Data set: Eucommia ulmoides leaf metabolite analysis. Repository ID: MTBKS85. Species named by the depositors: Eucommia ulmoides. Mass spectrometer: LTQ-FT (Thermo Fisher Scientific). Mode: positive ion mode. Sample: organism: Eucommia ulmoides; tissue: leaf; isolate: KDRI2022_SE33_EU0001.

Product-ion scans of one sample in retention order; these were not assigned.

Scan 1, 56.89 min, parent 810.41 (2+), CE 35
308.24	0.02;
666.07	0.13;
679.87	0.35;
680.51	0.23;
722.61	0.14;
727.40	0.03;
728.20	0.05;
736.60	1.00;
737.45	0.08;
788.14	0.17;
789.00	0.02;
792.75	0.02;
793.53	0.09;
801.71	0.04;
994.47	0.05;
1065.49	0.09;
1066.49	0.03;
1164.51	0.18;
1165.56	0.09;
1221.56	0.07;
1222.60	0.05

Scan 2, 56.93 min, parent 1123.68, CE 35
863.50	0.03;
994.57	0.07;
1037.63	0.04;
1065.64	1.00;
1066.63	0.04;
1095.71	0.04;
1105.63	0.24

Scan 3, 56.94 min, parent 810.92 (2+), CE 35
308.31	0.03;
666.09	0.14;
671.21	0.02;
680.04	0.52;
680.97	0.06;
722.38	0.08;
723.05	0.06;
727.74	0.04;
736.57	1.00;
737.47	0.07;
787.88	0.09;
788.60	0.09;
793.16	0.08;
793.99	0.03;
801.74	0.04;
994.46	0.05;
995.46	0.03;
1065.52	0.07;
1066.56	0.04;
1164.52	0.17;
1165.53	0.09;
1221.57	0.08;
1222.57	0.05

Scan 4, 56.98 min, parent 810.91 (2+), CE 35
308.23	0.03;
456.28	0.03;
509.31	0.02;
538.26	0.03;
555.34	0.02;
666.04	0.22;
666.96	0.03;
680.06	0.75;
681.02	0.08;
722.61	0.18;
727.91	0.07;
736.38	1.00;
737.02	0.80;
780.46	0.03;
787.89	0.18;
788.55	0.17;
793.52	0.12;
801.67	0.05;
994.42	0.06;
995.46	0.03;
1065.54	0.12;
1066.61	0.05;
1164.58	0.29;
1165.56	0.12;
1166.67	0.03;
1221.61	0.13;
1222.60	0.06

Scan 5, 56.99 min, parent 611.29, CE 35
174.20	0.03;
195.14	0.15;
196.00	0.08;
197.04	0.03;
236.22	0.06;
237.16	0.05;
338.19	0.03;
355.32	0.02;
365.21	0.08;
366.21	0.10;
367.29	0.07;
368.37	0.06;
369.13	0.09;
370.27	0.10;
397.20	0.34;
398.22	0.78;
399.24	0.63;
436.23	0.07;
437.26	0.12;
438.24	0.12;
448.25	0.39;
449.25	0.89;
450.24	1.00;
550.36	0.03;
578.35	0.13;
579.38	0.35;
593.34	0.07;
594.33	0.05
